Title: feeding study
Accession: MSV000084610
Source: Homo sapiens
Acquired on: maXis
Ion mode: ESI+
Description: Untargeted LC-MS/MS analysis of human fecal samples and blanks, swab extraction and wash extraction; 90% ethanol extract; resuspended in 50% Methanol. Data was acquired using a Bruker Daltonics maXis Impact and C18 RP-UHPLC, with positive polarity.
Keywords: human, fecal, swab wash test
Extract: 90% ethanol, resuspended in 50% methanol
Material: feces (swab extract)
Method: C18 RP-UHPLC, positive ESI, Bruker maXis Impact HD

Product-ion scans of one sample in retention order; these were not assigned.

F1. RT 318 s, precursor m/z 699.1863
73.0305 (185)
80.0566 (120)
87.0461 (151)
89.0621 (798)
102.0696 (335)
124.0830 (331)
133.0884 (999)
134.0912 (134)
144.0796 (106)
146.0968 (234)
155.1009 (120)
166.0928 (110)
177.1156 (515)
221.1421 (113)

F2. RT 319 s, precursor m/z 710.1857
73.0310 (87)
80.0572 (100)
87.0459 (106)
89.0621 (540)
102.0699 (287)
124.0838 (260)
133.0887 (999)
144.0790 (191)
146.0974 (209)
155.1017 (143)
166.0932 (147)
168.1106 (129)
177.1152 (460)
221.1412 (109)

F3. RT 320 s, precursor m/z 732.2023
80.0553 (130)
87.0464 (98)
89.0615 (572)
102.0702 (307)
117.0929 (100)
124.0835 (294)
133.0888 (999)
144.0782 (107)
146.0958 (253)
155.1011 (156)
177.1151 (592)
209.0814 (84)
221.1440 (152)
232.1329 (84)

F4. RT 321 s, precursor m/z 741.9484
73.0309 (94)
80.0560 (84)
87.0456 (196)
89.0616 (670)
102.0699 (270)
124.0828 (300)
133.0883 (999)
144.0793 (111)
146.0962 (173)
155.1025 (121)
166.0926 (99)
177.1150 (459)
188.1068 (81)
221.1424 (122)

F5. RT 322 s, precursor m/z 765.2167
73.0300 (115)
80.0550 (92)
87.0461 (113)
89.0616 (612)
102.0691 (259)
124.0820 (332)
133.0882 (999)
144.0786 (138)
146.0956 (228)
155.1024 (132)
166.0936 (183)
177.1145 (582)
188.1079 (85)
221.1423 (89)

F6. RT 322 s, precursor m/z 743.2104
80.0560 (136)
87.0459 (381)
89.0616 (717)
102.0701 (283)
124.0827 (329)
133.0877 (999)
137.0613 (148)
144.0788 (278)
146.0953 (263)
166.0924 (136)
177.1150 (527)
209.0825 (151)
211.0973 (157)
255.1234 (158)

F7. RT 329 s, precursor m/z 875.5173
80.0551 (122)
89.0583 (531)
102.0676 (207)
123.0390 (106)
124.0797 (285)
131.0683 (141)
133.0840 (999)
137.0611 (135)
155.0989 (101)
168.1028 (124)
177.1111 (417)
188.0999 (117)
195.0981 (140)
221.1352 (175)

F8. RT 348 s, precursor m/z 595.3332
123.0380 (12)
124.0731 (28)
126.0885 (17)
180.0970 (999)
181.1004 (130)
209.0730 (11)
303.1628 (299)
304.1643 (44)
305.1795 (29)
345.1747 (34)
470.2522 (49)
471.2568 (24)
595.3273 (12)

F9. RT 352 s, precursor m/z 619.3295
123.0387 (95)
148.0689 (167)
202.0781 (701)
315.1599 (999)
316.1637 (221)
327.1603 (234)
393.9589 (142)
415.9619 (89)
455.9740 (125)
475.9792 (171)
477.9762 (299)
539.9924 (689)
558.0046 (271)
619.3298 (254)

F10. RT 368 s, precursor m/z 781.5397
123.0384 (142)
123.0776 (221)
137.0565 (140)
181.0782 (168)
255.1107 (180)
309.2498 (520)
337.2456 (210)
355.2553 (851)
356.2562 (299)
373.2638 (999)
374.2690 (232)
391.2733 (533)
392.2751 (178)
779.3763 (161)

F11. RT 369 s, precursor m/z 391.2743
133.0978 (133)
145.0978 (723)
147.1129 (218)
149.1281 (259)
159.1126 (179)
161.1287 (189)
199.1429 (232)
201.1584 (203)
213.1582 (202)
215.1732 (262)
309.2498 (999)
310.2519 (178)
337.2457 (235)
355.2545 (422)

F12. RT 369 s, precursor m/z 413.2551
97.0612 (44)
121.0992 (33)
123.0781 (114)
157.0114 (44)
181.0801 (63)
195.0914 (37)
209.0719 (109)
211.0619 (33)
223.0890 (105)
255.1093 (40)
263.1218 (46)
281.1298 (35)
411.2401 (363)
413.2562 (999)

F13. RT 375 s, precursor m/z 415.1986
107.0826 (160)
111.0414 (59)
113.0575 (87)
119.0825 (999)
120.0857 (95)
123.0385 (103)
123.0780 (84)
135.0764 (113)
139.0027 (67)
157.0120 (71)
209.0728 (99)
211.0869 (59)
255.1159 (96)
413.2597 (266)

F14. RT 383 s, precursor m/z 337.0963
119.0806 (80)
121.0604 (155)
121.1003 (95)
123.0779 (193)
135.0777 (86)
139.0022 (74)
189.0399 (79)
209.0735 (186)
249.1372 (109)
277.1325 (140)
279.1506 (113)
335.1717 (152)
335.2084 (73)
337.0954 (999)

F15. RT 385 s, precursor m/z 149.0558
77.0369 (334)
78.0398 (25)
81.0302 (27)
91.0529 (22)
95.0474 (126)
105.0313 (999)
106.0338 (130)
149.0561 (161)

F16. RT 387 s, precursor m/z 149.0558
77.0372 (466)
95.0474 (166)
105.0309 (999)
105.0677 (37)
106.0351 (145)
149.0560 (134)

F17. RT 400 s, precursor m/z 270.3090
85.0975 (10)
100.1091 (12)
102.1246 (26)
121.0984 (12)
123.0783 (17)
133.0984 (9)
137.0919 (9)
167.1029 (10)
175.0235 (9)
184.2029 (36)
186.2169 (386)
187.2203 (24)
211.0866 (9)
270.3091 (999)

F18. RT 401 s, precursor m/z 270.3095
97.0640 (11)
102.1246 (15)
105.0669 (13)
111.0762 (19)
121.0976 (21)
123.0780 (37)
123.1155 (15)
137.0947 (19)
145.0969 (14)
184.1997 (41)
186.2169 (366)
187.2192 (33)
254.2425 (12)
270.3091 (999)

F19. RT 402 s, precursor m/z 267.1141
95.0841 (321)
107.0829 (373)
109.0972 (257)
113.0578 (218)
121.0625 (207)
123.0392 (162)
123.0782 (689)
139.0020 (277)
157.0122 (153)
161.0908 (266)
171.0347 (212)
173.0900 (175)
184.2025 (166)
186.2160 (999)

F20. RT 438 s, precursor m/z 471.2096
123.0392 (631)
123.0798 (629)
137.0539 (502)
179.1024 (367)
181.0815 (643)
207.0976 (428)
209.0733 (999)
237.1044 (437)
251.0847 (352)
251.1202 (321)
255.1136 (314)
267.1144 (775)
281.1289 (300)
469.2415 (321)

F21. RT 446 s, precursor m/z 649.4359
123.0395 (64)
181.0792 (100)
193.0794 (43)
195.0971 (52)
197.0723 (49)
235.1248 (64)
237.1049 (61)
239.1209 (37)
253.0973 (36)
255.1136 (69)
329.1534 (71)
345.1458 (61)
403.1865 (40)
649.4365 (999)

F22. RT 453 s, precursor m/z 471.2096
99.0423 (321)
121.0996 (331)
123.0383 (895)
123.0773 (487)
179.0653 (320)
181.0833 (449)
207.0958 (380)
209.0744 (999)
223.0889 (332)
239.1213 (293)
251.1240 (372)
253.0995 (287)
267.1160 (466)
471.2126 (433)

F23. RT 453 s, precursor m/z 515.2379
99.0438 (354)
121.0602 (455)
123.0392 (999)
137.0534 (645)
181.0793 (864)
195.0945 (452)
197.0746 (636)
223.0895 (363)
251.1196 (440)
253.1001 (427)
267.1156 (397)
271.1069 (494)
311.1405 (417)
313.1570 (370)

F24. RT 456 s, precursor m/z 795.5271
123.0386 (33)
123.0781 (27)
137.0540 (22)
163.0702 (18)
181.0802 (20)
193.0770 (22)
195.0927 (18)
197.0738 (33)
209.0723 (20)
237.1051 (30)
255.1145 (35)
309.1580 (18)
323.1439 (18)
795.5251 (999)

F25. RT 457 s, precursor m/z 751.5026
97.0629 (14)
99.0422 (15)
123.0399 (34)
123.0761 (22)
137.0550 (20)
137.0931 (14)
181.0809 (33)
193.0788 (16)
197.0733 (27)
209.0734 (24)
211.0886 (16)
267.1140 (17)
329.1515 (16)
751.5020 (999)

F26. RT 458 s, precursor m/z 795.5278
123.0381 (29)
123.0771 (25)
137.0548 (33)
181.0775 (17)
197.0748 (27)
209.0732 (26)
211.0869 (21)
223.0906 (21)
237.1038 (24)
251.0817 (18)
255.1159 (22)
325.1494 (16)
403.1892 (16)
795.5278 (999)

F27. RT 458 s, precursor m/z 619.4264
123.0392 (20)
181.0816 (12)
197.0746 (12)
223.0866 (14)
329.1518 (21)
393.9606 (23)
413.9690 (14)
415.9612 (18)
455.9795 (12)
475.9860 (21)
477.9788 (42)
539.9963 (92)
558.0058 (39)
619.4260 (999)

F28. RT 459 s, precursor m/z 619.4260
123.0391 (18)
123.0798 (10)
197.0735 (14)
329.1500 (13)
351.9529 (13)
393.9634 (21)
413.9644 (11)
415.9636 (13)
455.9790 (21)
475.9827 (28)
477.9770 (43)
539.9953 (95)
558.0065 (27)
619.4265 (999)

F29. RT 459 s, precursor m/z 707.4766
123.0403 (27)
123.0783 (13)
137.0537 (15)
179.1015 (8)
181.0807 (12)
183.0596 (7)
195.0983 (7)
197.0740 (16)
209.0748 (14)
251.1158 (8)
329.1463 (16)
385.1732 (9)
705.3560 (11)
707.4767 (999)

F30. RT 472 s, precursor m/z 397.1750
81.0685 (283)
109.0988 (675)
123.0395 (490)
123.0790 (584)
123.1130 (364)
181.0797 (362)
183.0598 (346)
191.0664 (396)
193.0787 (720)
209.0737 (999)
223.0912 (308)
237.1068 (861)
309.2717 (821)
395.1967 (511)

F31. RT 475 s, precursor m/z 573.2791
123.0385 (999)
137.0552 (658)
177.0843 (548)
179.0639 (409)
181.0788 (737)
195.0962 (413)
197.0762 (768)
209.0743 (679)
211.0899 (686)
237.1051 (426)
253.0968 (419)
255.1169 (818)
295.1430 (448)
329.1505 (960)

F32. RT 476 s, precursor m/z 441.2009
109.0993 (447)
121.0622 (516)
123.0390 (999)
123.0776 (621)
137.0556 (758)
139.0714 (400)
177.0846 (340)
179.0624 (473)
181.0799 (599)
197.0746 (349)
209.0752 (388)
223.0875 (429)
237.1056 (771)
295.1486 (394)

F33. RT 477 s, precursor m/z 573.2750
123.0394 (922)
123.0790 (641)
181.0809 (957)
195.0956 (702)
197.0769 (999)
209.0734 (589)
211.0902 (446)
223.0904 (380)
239.0842 (464)
251.1201 (431)
255.1132 (449)
267.1152 (660)
311.1414 (402)
329.1518 (934)

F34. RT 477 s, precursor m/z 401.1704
97.0636 (107)
107.0839 (123)
113.0577 (85)
123.0393 (256)
123.1146 (121)
137.0924 (99)
157.0138 (84)
181.0800 (130)
183.0596 (80)
197.0735 (218)
211.0940 (93)
255.1156 (172)
267.1166 (111)
399.3015 (999)

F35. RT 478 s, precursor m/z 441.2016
97.0626 (725)
99.0429 (394)
123.0388 (999)
123.0779 (490)
137.0553 (629)
137.0945 (467)
179.0633 (559)
181.0822 (450)
183.0599 (446)
193.0807 (502)
197.0755 (380)
209.0756 (465)
223.0894 (575)
255.1167 (563)

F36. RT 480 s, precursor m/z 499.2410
123.0389 (999)
123.0760 (356)
139.0732 (310)
181.0797 (721)
193.0798 (456)
195.0968 (469)
197.0743 (421)
209.0756 (458)
223.0918 (543)
237.1055 (574)
255.1207 (592)
267.1150 (460)
295.1458 (382)
309.1641 (320)

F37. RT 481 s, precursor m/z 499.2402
123.0398 (999)
123.0782 (598)
139.0704 (441)
179.0645 (459)
181.0804 (616)
195.0972 (470)
209.0732 (694)
237.1044 (708)
239.1199 (392)
251.1212 (583)
267.1153 (552)
283.1054 (486)
295.1447 (421)
309.1599 (471)

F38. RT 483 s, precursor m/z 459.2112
123.0394 (236)
123.0784 (250)
137.0541 (193)
139.0735 (142)
179.0620 (127)
181.0794 (228)
183.0596 (230)
195.0933 (124)
197.0772 (225)
209.0742 (175)
237.1043 (108)
255.1167 (250)
269.1319 (119)
457.3392 (999)

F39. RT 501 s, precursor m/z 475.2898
99.0418 (62)
123.0391 (112)
123.0774 (88)
181.0812 (75)
197.0764 (140)
251.0429 (999)
252.0473 (94)
255.1156 (101)
307.1033 (873)
308.1076 (230)
363.1645 (913)
364.1688 (152)
419.2233 (81)
473.3164 (73)

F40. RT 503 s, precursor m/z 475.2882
123.0402 (222)
137.0550 (111)
139.0724 (73)
169.0814 (71)
181.0813 (79)
197.0747 (120)
251.0426 (974)
252.0457 (190)
267.1148 (69)
307.1049 (999)
308.1079 (177)
363.1652 (807)
364.1685 (195)
419.2288 (109)

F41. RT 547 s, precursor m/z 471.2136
111.0788 (341)
123.0399 (999)
123.0786 (562)
137.0552 (330)
181.0810 (504)
183.0587 (343)
193.0811 (427)
195.0968 (382)
197.0746 (550)
209.0767 (779)
223.0908 (390)
237.1084 (331)
255.1166 (391)
267.1157 (689)

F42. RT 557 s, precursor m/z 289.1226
97.0623 (115)
99.0435 (95)
109.0622 (68)
111.0440 (52)
111.0793 (48)
123.0788 (145)
135.0737 (61)
139.1108 (71)
145.0976 (49)
169.0849 (89)
177.0848 (45)
179.1075 (49)
217.1550 (49)
289.1210 (999)

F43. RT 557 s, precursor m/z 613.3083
123.0403 (910)
123.0800 (337)
137.0561 (555)
181.0803 (999)
193.0815 (402)
195.0960 (607)
197.0775 (521)
209.0751 (410)
237.1061 (617)
255.1189 (380)
295.1474 (455)
309.1252 (352)
313.1574 (360)
329.1521 (540)

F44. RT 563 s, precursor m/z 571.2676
123.0403 (999)
137.0558 (496)
181.0814 (629)
183.0599 (305)
193.0815 (354)
195.0954 (347)
197.0765 (591)
209.0761 (509)
223.0899 (282)
237.1040 (375)
255.1168 (421)
267.1157 (395)
313.1595 (316)
329.1505 (441)

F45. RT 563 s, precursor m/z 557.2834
123.0402 (999)
137.0559 (438)
179.0656 (411)
181.0814 (739)
195.0962 (354)
197.0761 (456)
209.0767 (344)
223.0918 (395)
237.1069 (473)
251.1224 (341)
255.1164 (388)
267.1166 (419)
311.1410 (361)
329.1517 (425)

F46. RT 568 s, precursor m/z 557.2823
123.0395 (999)
123.0788 (398)
137.0563 (389)
181.0829 (919)
195.0985 (508)
197.0773 (535)
209.0757 (652)
237.1056 (475)
255.1181 (455)
267.1170 (336)
295.1493 (528)
311.1402 (447)
313.1601 (336)
555.2693 (382)

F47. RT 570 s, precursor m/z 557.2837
123.0401 (999)
137.0567 (463)
181.0807 (575)
195.0962 (409)
197.0762 (521)
209.0755 (316)
223.0911 (438)
237.1092 (407)
255.1154 (476)
267.1165 (385)
295.1439 (508)
311.1406 (429)
313.1588 (359)
557.2885 (508)

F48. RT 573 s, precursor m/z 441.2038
109.0999 (309)
123.0401 (999)
123.0799 (396)
137.0563 (309)
137.0929 (270)
177.0848 (300)
179.0651 (365)
181.0811 (339)
193.0807 (475)
197.0757 (253)
209.0759 (522)
223.0910 (361)
237.1070 (575)
295.1503 (267)

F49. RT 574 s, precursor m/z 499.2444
123.0401 (940)
123.0798 (393)
137.0554 (482)
181.0815 (999)
195.0961 (387)
197.0774 (356)
209.0750 (374)
223.0930 (368)
237.1053 (483)
251.1227 (379)
253.1007 (579)
255.1166 (482)
295.1472 (477)
499.2471 (358)

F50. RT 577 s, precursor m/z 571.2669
123.0406 (994)
137.0557 (516)
181.0810 (999)
195.0962 (321)
197.0763 (397)
209.0758 (541)
237.1057 (358)
255.1188 (303)
267.1169 (333)
295.1505 (336)
309.1599 (336)
311.1393 (292)
325.1573 (350)
329.1537 (629)

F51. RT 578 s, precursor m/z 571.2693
123.0404 (999)
123.0793 (370)
137.0543 (355)
181.0807 (893)
195.0968 (611)
197.0762 (652)
209.0753 (574)
237.1073 (338)
251.1222 (346)
255.1175 (598)
267.1180 (351)
295.1458 (404)
311.1427 (372)
329.1523 (736)

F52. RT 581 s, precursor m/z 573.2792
123.0407 (825)
123.0790 (370)
137.0558 (455)
181.0807 (730)
195.0980 (348)
197.0763 (645)
209.0774 (451)
237.1074 (425)
251.1203 (343)
255.1164 (689)
311.1419 (340)
325.1558 (331)
329.1525 (849)
571.4636 (999)

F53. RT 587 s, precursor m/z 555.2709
123.0404 (999)
123.0783 (386)
137.0553 (571)
181.0810 (696)
195.0975 (502)
197.0761 (399)
209.0761 (506)
223.0914 (340)
237.1078 (450)
295.1135 (432)
295.1476 (490)
311.1391 (370)
552.6274 (694)
553.2875 (355)

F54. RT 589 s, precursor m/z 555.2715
123.0407 (999)
123.0789 (346)
137.0577 (392)
179.0657 (311)
181.0816 (590)
193.0820 (310)
195.0966 (637)
197.0761 (398)
209.0756 (442)
237.1068 (645)
251.1224 (353)
255.1189 (362)
295.1455 (460)
552.6334 (639)

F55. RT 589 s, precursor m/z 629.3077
123.0406 (663)
137.0563 (476)
181.0828 (519)
195.0960 (399)
197.0768 (417)
209.0762 (484)
223.0912 (322)
237.1076 (320)
255.1181 (392)
295.1477 (347)
311.1435 (389)
323.1422 (339)
329.1548 (999)
341.1555 (308)

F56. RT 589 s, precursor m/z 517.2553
123.0407 (914)
123.0807 (377)
137.0566 (366)
139.0744 (314)
181.0836 (367)
183.0602 (401)
195.0983 (416)
197.0767 (291)
209.0764 (246)
237.1064 (295)
255.1154 (365)
267.1147 (283)
515.4367 (999)
517.2607 (306)

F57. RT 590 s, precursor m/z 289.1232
95.0850 (107)
97.0642 (74)
111.0775 (120)
119.0855 (125)
121.1008 (111)
123.0800 (288)
123.1135 (112)
135.0813 (71)
137.0981 (76)
161.0971 (75)
161.1289 (77)
165.0886 (73)
287.1079 (136)
289.1230 (999)

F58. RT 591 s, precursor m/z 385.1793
109.1012 (242)
123.0410 (619)
123.0789 (486)
137.0565 (289)
137.0943 (202)
139.0737 (212)
179.1028 (221)
181.0823 (355)
183.0609 (437)
195.0975 (272)
197.0770 (296)
223.0926 (202)
237.1102 (228)
255.1183 (999)

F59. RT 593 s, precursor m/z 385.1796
97.0654 (242)
121.0616 (329)
123.0408 (765)
123.0800 (438)
125.0189 (198)
137.0561 (357)
139.0743 (306)
179.1026 (210)
181.0812 (408)
183.0606 (451)
197.0757 (400)
237.1066 (214)
253.1020 (206)
255.1185 (999)

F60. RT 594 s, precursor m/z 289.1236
81.0688 (72)
91.0552 (53)
95.0854 (50)
97.0638 (67)
107.0845 (89)
109.0644 (73)
111.0797 (54)
121.1014 (70)
123.0769 (75)
137.0935 (121)
139.0737 (67)
193.1247 (54)
287.1058 (66)
289.1221 (999)

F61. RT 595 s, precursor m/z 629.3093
123.0395 (748)
137.0559 (689)
181.0821 (734)
183.0616 (363)
193.0824 (476)
195.0965 (470)
197.0756 (533)
209.0759 (400)
237.1077 (470)
255.1172 (666)
311.1451 (358)
325.1599 (408)
329.1509 (999)
341.1516 (471)

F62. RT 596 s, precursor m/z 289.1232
93.0675 (75)
95.0842 (90)
97.0633 (65)
99.0415 (87)
101.0610 (63)
109.0640 (107)
109.1000 (70)
119.0853 (111)
123.0789 (111)
123.1143 (54)
137.0589 (59)
159.1150 (104)
169.0841 (50)
289.1233 (999)

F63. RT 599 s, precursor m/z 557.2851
123.0406 (999)
123.0785 (400)
137.0564 (388)
181.0813 (490)
195.0965 (540)
197.0751 (379)
209.0771 (345)
237.1072 (456)
255.1186 (427)
267.1168 (379)
295.1501 (559)
311.1455 (448)
555.2701 (426)
555.4302 (408)

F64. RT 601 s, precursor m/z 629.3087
123.0398 (590)
123.0787 (268)
137.0557 (363)
181.0812 (451)
195.0980 (358)
197.0758 (522)
209.0754 (355)
255.1171 (445)
267.1179 (292)
311.1453 (303)
313.1590 (323)
323.1422 (367)
325.1579 (279)
329.1535 (999)

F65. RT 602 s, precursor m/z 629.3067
123.0404 (792)
123.0791 (546)
137.0566 (779)
181.0813 (710)
183.0613 (445)
195.0973 (520)
197.0772 (702)
209.0761 (535)
237.1070 (480)
255.1175 (563)
311.1429 (436)
325.1602 (485)
329.1530 (999)
341.1519 (410)

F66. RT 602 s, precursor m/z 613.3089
123.0406 (795)
137.0569 (813)
179.0668 (467)
181.0822 (665)
197.0759 (551)
209.0761 (573)
237.1065 (636)
255.1180 (493)
295.1499 (469)
307.1507 (475)
309.1643 (459)
311.1452 (521)
329.1539 (999)
341.1549 (579)

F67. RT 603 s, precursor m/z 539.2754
109.0999 (424)
123.0404 (739)
123.0793 (582)
137.0563 (354)
181.0810 (744)
193.0816 (367)
195.0984 (479)
197.0778 (375)
209.0772 (365)
237.1068 (504)
282.2770 (999)
295.1120 (332)
295.1494 (396)
539.2830 (320)

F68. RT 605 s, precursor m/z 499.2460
123.0408 (999)
123.0790 (411)
137.0568 (462)
177.0877 (554)
181.0816 (631)
195.0964 (392)
197.0762 (395)
209.0774 (437)
235.1275 (343)
237.1072 (596)
251.1245 (451)
255.1176 (483)
295.1466 (389)
499.2468 (347)

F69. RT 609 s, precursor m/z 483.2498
123.0408 (999)
123.0794 (423)
137.0570 (397)
181.0815 (543)
193.0829 (370)
195.0972 (360)
209.0775 (566)
235.1273 (414)
237.1087 (569)
251.1222 (402)
255.1189 (356)
295.1494 (474)
481.2371 (351)
483.2533 (453)

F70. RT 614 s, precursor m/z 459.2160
97.0653 (306)
123.0405 (999)
123.0791 (533)
137.0575 (299)
179.0685 (282)
181.0815 (443)
183.0613 (306)
193.0796 (242)
195.0966 (345)
197.0766 (324)
211.0921 (259)
237.1073 (275)
255.1181 (627)
269.1342 (250)

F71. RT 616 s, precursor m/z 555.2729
109.1000 (363)
123.0402 (999)
123.0793 (385)
137.0562 (399)
181.0824 (683)
193.0811 (478)
197.0769 (454)
209.0769 (405)
237.1073 (671)
251.1249 (392)
255.1192 (360)
295.1493 (461)
311.1440 (450)
552.6308 (746)

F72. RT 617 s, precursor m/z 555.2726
123.0407 (999)
123.0792 (512)
137.0569 (506)
181.0835 (581)
193.0793 (468)
195.0966 (497)
197.0766 (533)
209.0773 (566)
237.1064 (921)
251.1234 (498)
255.1185 (575)
295.1097 (486)
295.1472 (507)
552.6317 (835)

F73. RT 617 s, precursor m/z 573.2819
123.0407 (787)
123.0798 (444)
137.0563 (535)
181.0820 (714)
195.0985 (401)
197.0772 (596)
209.0769 (428)
235.1291 (361)
255.1173 (581)
267.1168 (589)
313.1587 (548)
329.1530 (999)
571.2726 (399)
571.4597 (476)

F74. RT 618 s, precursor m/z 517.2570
123.0405 (999)
123.0796 (678)
137.0567 (716)
137.0961 (320)
179.0665 (313)
181.0831 (943)
195.0980 (354)
197.0762 (619)
209.0754 (341)
237.1082 (570)
255.1172 (692)
515.2690 (356)
515.3867 (321)
515.4368 (708)

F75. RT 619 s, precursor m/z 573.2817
97.0631 (447)
123.0405 (999)
123.0799 (490)
137.0559 (770)
139.0736 (471)
181.0822 (719)
195.0984 (546)
197.0773 (713)
209.0764 (449)
237.1084 (568)
255.1189 (906)
313.1592 (505)
329.1531 (965)
571.4639 (435)

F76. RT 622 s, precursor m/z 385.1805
97.0643 (245)
121.0611 (328)
121.0998 (189)
123.0412 (602)
123.0785 (410)
137.0547 (204)
139.0726 (267)
179.0649 (175)
179.1056 (190)
181.0825 (433)
183.0613 (451)
195.0966 (193)
197.0757 (227)
255.1178 (999)

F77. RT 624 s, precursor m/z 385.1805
97.0645 (224)
109.0637 (234)
109.1010 (212)
123.0404 (697)
123.0795 (621)
125.0217 (234)
137.0967 (258)
179.0657 (226)
179.1045 (278)
181.0810 (408)
183.0609 (660)
195.0983 (264)
237.1073 (211)
255.1180 (999)

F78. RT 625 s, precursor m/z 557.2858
123.0405 (999)
123.0794 (521)
137.0559 (546)
179.0676 (358)
181.0818 (885)
183.0590 (354)
195.0979 (537)
197.0765 (498)
209.0768 (461)
223.0921 (376)
237.1079 (519)
255.1175 (445)
267.1176 (366)
329.1552 (396)

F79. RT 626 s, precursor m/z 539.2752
123.0408 (848)
123.0792 (453)
181.0824 (514)
195.0977 (402)
209.0790 (325)
235.1284 (400)
237.1088 (564)
251.1235 (395)
279.1193 (316)
282.2771 (999)
283.2807 (312)
293.1353 (360)
295.1130 (334)
295.1479 (434)

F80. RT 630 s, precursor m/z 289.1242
97.0649 (59)
99.0428 (71)
101.0588 (68)
107.0844 (99)
109.0638 (55)
109.1003 (79)
111.0424 (62)
123.0789 (189)
125.0597 (48)
135.1149 (67)
137.0948 (109)
169.0830 (97)
287.1059 (75)
289.1240 (999)

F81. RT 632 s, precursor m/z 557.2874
123.0409 (999)
123.0797 (480)
137.0559 (525)
181.0836 (849)
193.0814 (450)
195.0982 (694)
197.0761 (455)
209.0781 (436)
223.0907 (408)
235.1291 (400)
237.1089 (442)
255.1180 (552)
295.1525 (488)
311.1423 (512)

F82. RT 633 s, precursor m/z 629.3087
97.0643 (327)
123.0406 (714)
123.0785 (300)
137.0570 (302)
181.0826 (610)
197.0757 (337)
209.0777 (390)
223.0928 (307)
237.1060 (391)
255.1185 (532)
311.1450 (353)
329.1539 (999)
341.1527 (343)
627.5253 (298)

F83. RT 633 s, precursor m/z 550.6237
97.0642 (38)
109.1002 (36)
123.0410 (100)
123.0804 (59)
137.0568 (40)
137.0967 (34)
169.0836 (40)
181.0821 (38)
193.0810 (52)
195.0983 (39)
197.0760 (54)
209.0790 (32)
237.1084 (46)
550.6249 (999)

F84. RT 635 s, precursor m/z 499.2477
123.0409 (999)
123.0795 (855)
124.0856 (547)
137.0581 (509)
181.0811 (612)
195.0983 (516)
197.0774 (655)
209.0758 (368)
223.0915 (460)
235.1282 (432)
237.1084 (715)
253.1015 (359)
255.1192 (635)
497.2668 (388)

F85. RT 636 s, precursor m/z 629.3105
123.0410 (803)
137.0566 (508)
181.0824 (423)
195.0974 (497)
197.0768 (416)
209.0774 (337)
237.1088 (439)
255.1179 (500)
267.1187 (362)
311.1452 (333)
325.1604 (418)
329.1537 (999)
341.1541 (351)
627.5233 (479)

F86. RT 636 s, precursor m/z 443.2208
97.0637 (375)
123.0406 (954)
123.0791 (999)
124.0862 (861)
177.0875 (394)
179.0666 (400)
181.0800 (358)
183.0605 (513)
195.0974 (396)
197.0762 (455)
237.1055 (538)
251.1230 (378)
255.1176 (671)
443.2195 (390)

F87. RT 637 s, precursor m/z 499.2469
123.0411 (999)
123.0785 (584)
124.0864 (520)
137.0553 (373)
139.0735 (488)
179.1034 (346)
181.0816 (561)
195.0982 (539)
197.0761 (389)
209.0755 (420)
223.0938 (337)
237.1080 (666)
255.1181 (509)
295.1474 (356)

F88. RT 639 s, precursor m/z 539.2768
109.0997 (234)
123.0401 (450)
123.0794 (401)
123.1158 (238)
124.0851 (350)
181.0825 (345)
221.1137 (236)
223.0927 (234)
237.1075 (247)
267.1171 (230)
282.2771 (999)
293.1337 (255)
295.1121 (247)
295.1487 (420)

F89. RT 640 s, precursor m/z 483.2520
97.0637 (413)
109.1007 (418)
123.0402 (800)
123.0804 (644)
124.0861 (999)
137.0564 (370)
181.0826 (712)
193.0810 (369)
195.0976 (496)
197.0759 (371)
209.0775 (437)
237.1075 (851)
295.1499 (392)
481.2412 (441)

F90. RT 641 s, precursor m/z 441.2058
121.0635 (331)
123.0411 (890)
123.0795 (539)
124.0857 (999)
179.0679 (372)
179.1041 (355)
181.0828 (623)
193.0806 (415)
195.0989 (343)
209.0773 (417)
237.1087 (560)
251.1238 (411)
255.1201 (557)
439.2236 (558)

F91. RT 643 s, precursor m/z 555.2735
123.0403 (921)
123.0797 (909)
124.0861 (578)
137.0574 (459)
137.0951 (489)
181.0826 (999)
195.0979 (720)
197.0773 (497)
209.0780 (696)
223.0920 (516)
255.1200 (500)
295.1497 (566)
552.6302 (928)
553.2867 (571)
